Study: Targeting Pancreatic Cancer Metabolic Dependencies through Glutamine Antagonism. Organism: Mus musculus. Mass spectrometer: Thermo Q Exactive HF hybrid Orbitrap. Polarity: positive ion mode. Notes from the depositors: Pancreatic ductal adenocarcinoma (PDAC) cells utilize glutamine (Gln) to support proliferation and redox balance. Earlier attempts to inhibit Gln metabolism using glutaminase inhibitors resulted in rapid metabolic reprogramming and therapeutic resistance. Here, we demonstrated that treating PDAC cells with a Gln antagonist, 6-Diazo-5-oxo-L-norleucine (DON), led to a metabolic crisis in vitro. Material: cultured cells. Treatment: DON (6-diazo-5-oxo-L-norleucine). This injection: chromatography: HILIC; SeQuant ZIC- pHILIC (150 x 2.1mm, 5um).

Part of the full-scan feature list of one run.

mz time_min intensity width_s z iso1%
167.092 4.60 4.3e6 23 1 4
109.076 4.69 4.0e5 26 - -
250.093 4.80 4.0e5 24 1 11
211.098 4.87 1.8e6 25 - -
180.044 4.89 1.7e6 31 1 2
176.037 4.91 2.6e6 34 1 5
168.069 5.08 6.5e5 127 - -
152.070 5.17 1.2e6 18 1 5
170.081 5.20 7.2e6 19 1 7
271.074 5.36 8.2e5 28 - -
168.065 5.38 1.0e6 18 1 7
150.055 5.43 1.2e6 17 1 4
123.055 5.46 7.1e6 6 1 5
123.055 5.59 2.9e6 5 1 3
268.104 5.85 4.8e6 21 1 8
138.034 6.04 1.0e6 18 - -
134.027 6.07 1.7e6 21 1 3
88.022 6.07 6.8e5 21 1 3
150.112 6.11 5.0e5 14 1 6
91.026 6.11 4.1e5 21 - -
136.062 6.20 1.5e7 19 1 5
220.118 6.26 5.6e6 26 1 8
223.949 6.29 6.9e5 58 1 5
154.061 6.31 2.5e6 19 1 4
218.138 6.40 7.6e5 22 - -
114.066 6.49 1.9e6 17 1 3
234.077 6.71 3.4e6 28 1 5
171.113 6.71 2.5e6 273 - -
113.035 6.71 2.1e6 19 1 3
123.055 6.71 8.4e5 6 - -
250.050 6.71 4.3e5 25 - -
213.098 6.74 4.8e6 148 1 1
813.682 6.77 8.4e5 250 1 55
115.087 6.77 4.5e5 12 - -
175.110 6.79 1.5e6 17 - -
144.081 6.79 3.2e5 9 - -
166.086 6.82 3.8e7 19 1 10
120.081 6.82 3.1e7 19 1 9
103.054 6.82 2.4e6 17 1 5
118.065 6.82 1.0e6 17 1 6
